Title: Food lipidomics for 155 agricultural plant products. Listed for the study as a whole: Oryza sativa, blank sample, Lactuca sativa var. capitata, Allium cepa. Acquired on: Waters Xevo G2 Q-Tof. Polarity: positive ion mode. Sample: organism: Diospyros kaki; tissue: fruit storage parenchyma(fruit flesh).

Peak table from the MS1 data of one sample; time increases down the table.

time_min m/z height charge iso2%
5.43 826.668 3.9e2 - -
5.44 190.952 7.9e2 - -
5.44 149.934 6.8e2 - -
5.44 1265.062 6.3e2 - -
5.44 535.430 3.7e2 - -
5.44 669.609 3.6e2 - -
5.44 111.091 3.3e2 - -
5.44 716.525 2.6e2 - -
5.45 814.624 5.2e2 - -
5.45 695.594 3.2e2 - -
5.45 783.586 3.0e2 - -
5.46 840.652 5.7e2 1 46
5.46 669.629 5.4e2 - -
5.46 713.611 2.4e2 - -
5.47 653.608 7.4e2 - -
5.47 1264.073 7.2e2 - -
5.47 427.376 4.1e2 - -
5.47 777.592 3.0e2 - -
5.47 660.490 2.7e2 - -
5.48 754.651 4.6e2 - -
5.48 142.124 3.6e2 - -
5.49 171.149 5.8e2 - -
5.49 757.538 4.7e2 - -
5.51 881.666 4.9e2 - -
5.51 1049.697 4.3e2 - -
5.51 694.586 2.9e2 - -
5.51 338.334 2.5e2 - -
5.51 801.640 2.4e2 - -
5.51 840.640 6.5e2 - -
5.51 1044.755 6.2e2 - -
5.51 782.576 5.2e2 - -
5.51 129.104 4.8e2 - -
5.51 237.114 4.0e2 - -
5.51 732.545 3.3e2 - -
5.51 111.097 2.8e2 - -
5.51 911.617 2.6e2 - -
5.51 151.119 2.6e2 - -
5.51 784.581 2.5e2 - -
5.52 604.528 4.3e2 - -
5.52 811.637 2.7e2 - -
5.53 853.672 6.2e2 - -
5.53 783.566 4.2e2 - -
5.53 128.102 3.5e2 - -
5.53 125.106 3.2e2 - -
5.53 688.482 2.4e2 - -
5.53 857.633 6.0e2 - -
5.53 784.562 3.8e2 - -
5.53 681.627 3.2e2 - -
5.53 846.655 2.3e2 - -
5.54 801.611 6.7e2 - -
5.54 139.124 4.0e2 - -
5.54 864.709 3.6e2 - -
5.54 155.116 3.0e2 - -
5.54 708.625 2.5e2 - -
5.54 787.590 4.4e2 - -
5.54 794.626 3.7e2 - -
5.55 171.155 4.3e2 - -
5.55 842.640 3.1e2 - -
5.55 1050.711 2.3e2 - -
5.55 169.136 6.7e2 - -
5.55 129.106 5.5e2 - -
5.55 142.120 2.7e2 - -
5.55 917.764 2.7e2 - -
5.55 612.495 7.1e2 - -
5.55 680.607 6.2e2 - -
5.55 1050.753 2.3e2 - -
5.56 850.671 3.3e2 - -
5.56 338.340 3.0e2 - -
5.56 190.965 7.2e2 - -
5.56 652.589 5.8e2 - -
5.56 842.671 5.3e2 - -
5.56 758.557 5.1e2 - -
5.56 613.490 4.9e2 - -
5.56 147.925 4.8e2 - -
5.56 829.673 4.4e2 - -
5.56 817.667 3.0e2 - -
5.56 427.382 3.0e2 - -
5.57 788.641 7.3e2 - -
5.57 151.123 3.5e2 - -
5.57 820.603 3.1e2 - -
5.57 664.595 2.3e2 - -
5.57 782.576 5.6e2 1 -
5.57 841.644 4.9e2 - -
5.57 811.608 3.1e2 - -
5.57 171.138 2.5e2 - -
5.58 852.675 5.3e2 - -
5.58 183.148 4.6e2 - -
5.58 787.615 4.6e2 - -
5.58 167.035 4.5e2 - -
5.58 778.624 2.9e2 - -
5.58 643.528 3.3e2 - -
5.58 129.101 3.3e2 - -
5.58 809.600 2.4e2 - -
5.58 811.628 2.3e2 - -
5.58 155.120 6.5e2 - -
5.58 758.567 5.5e2 - -
5.58 784.575 3.5e2 - -
5.58 817.654 2.9e2 - -
5.58 603.519 2.4e2 - -
5.58 614.496 2.3e2 - -
5.59 648.616 4.4e2 - -
5.59 829.666 3.9e2 - -
5.59 813.620 2.5e2 - -
5.59 171.148 5.9e2 - -
5.59 732.560 4.9e2 - -
5.59 554.445 3.0e2 - -
5.60 859.719 4.9e2 - -
5.60 149.029 3.1e2 - -
5.60 207.162 2.3e2 - -
5.60 638.559 3.7e2 - -
5.60 279.160 3.4e2 - -
5.60 167.031 2.7e2 - -
5.61 190.958 5.7e2 - -
5.61 816.630 4.4e2 - -
5.61 846.626 3.8e2 - -
5.61 450.358 3.1e2 - -
5.61 782.581 3.5e2 - -
5.61 279.166 2.9e2 - -
5.61 689.501 2.7e2 - -
5.61 128.108 6.0e2 - -
5.61 183.150 5.6e2 - -
5.61 392.290 5.0e2 - -
5.61 859.658 4.3e2 - -
5.61 842.715 4.2e2 - -
5.61 155.121 3.6e2 - -
5.61 114.097 3.5e2 - -
5.61 595.606 2.3e2 - -
5.62 761.581 4.8e2 - -
5.62 129.103 3.2e2 - -
5.62 758.585 3.0e2 - -
5.63 652.670 6.7e2 - -
5.63 680.664 2.5e2 - -
5.63 158.156 2.3e2 - -
5.63 553.433 4.2e2 - -
5.63 1021.766 3.2e2 - -
5.63 882.688 2.9e2 - -
5.63 301.213 2.7e2 - -
5.64 758.562 4.9e2 - -
5.64 1020.747 4.3e2 - -
5.64 787.608 4.0e2 - -
5.64 794.620 3.9e2 - -
5.64 554.451 3.5e2 - -
5.64 670.628 6.4e2 - -
5.64 427.379 4.5e2 - -
5.64 784.585 3.0e2 - -
5.64 817.655 2.9e2 - -
5.64 811.619 2.9e2 - -
5.64 858.699 2.5e2 - -
5.64 838.666 2.3e2 - -
5.65 782.560 7.2e2 - -
5.65 843.701 6.7e2 - -
5.65 190.958 7.2e2 - -
5.65 857.672 4.5e2 - -
5.65 943.571 3.3e2 - -
5.65 1025.694 3.0e2 - -
5.65 869.714 2.6e2 - -
5.65 626.563 8.1e2 - -
5.65 612.477 7.2e2 1 -
5.65 1073.780 5.5e2 - -
5.65 843.663 3.5e2 - -
5.65 757.566 3.1e2 - -
5.65 129.106 2.7e2 - -
5.65 783.583 2.6e2 - -
5.66 552.426 7.7e2 - -
5.66 1020.756 5.9e2 1 -
5.66 897.734 5.2e2 - -
5.66 670.638 5.1e2 - -
5.66 758.574 4.8e2 - -
5.66 882.729 4.3e2 - -
5.66 791.634 2.4e2 - -
5.67 171.150 2.7e2 - -
5.67 896.740 7.8e2 - -
5.67 301.207 5.7e2 - -
5.67 125.109 4.1e2 - -
5.67 943.553 2.3e2 - -
5.68 828.669 4.1e2 1 -
5.68 613.507 3.9e2 - -
5.68 188.955 3.5e2 - -
5.68 1072.757 6.5e2 - -
5.68 732.569 3.7e2 - -
5.68 857.708 3.0e2 - -
5.68 790.624 2.9e2 - -
5.68 916.563 2.8e2 - -
5.69 155.117 2.8e2 - -
5.69 816.637 6.9e2 - -
5.69 875.616 4.4e2 1 -
5.69 843.708 3.9e2 - -
5.69 714.511 3.6e2 - -
5.69 118.087 3.2e2 - -
5.69 705.621 3.0e2 - -
5.69 1021.777 2.3e2 - -
5.70 777.622 5.4e2 - -
5.70 593.614 3.6e2 - -
5.70 151.123 3.2e2 - -
5.70 757.539 2.4e2 - -
5.70 868.696 6.7e2 - -
5.70 828.681 6.1e2 - -
5.70 653.618 5.4e2 - -
5.70 392.290 3.8e2 - -
5.70 925.743 3.7e2 - -
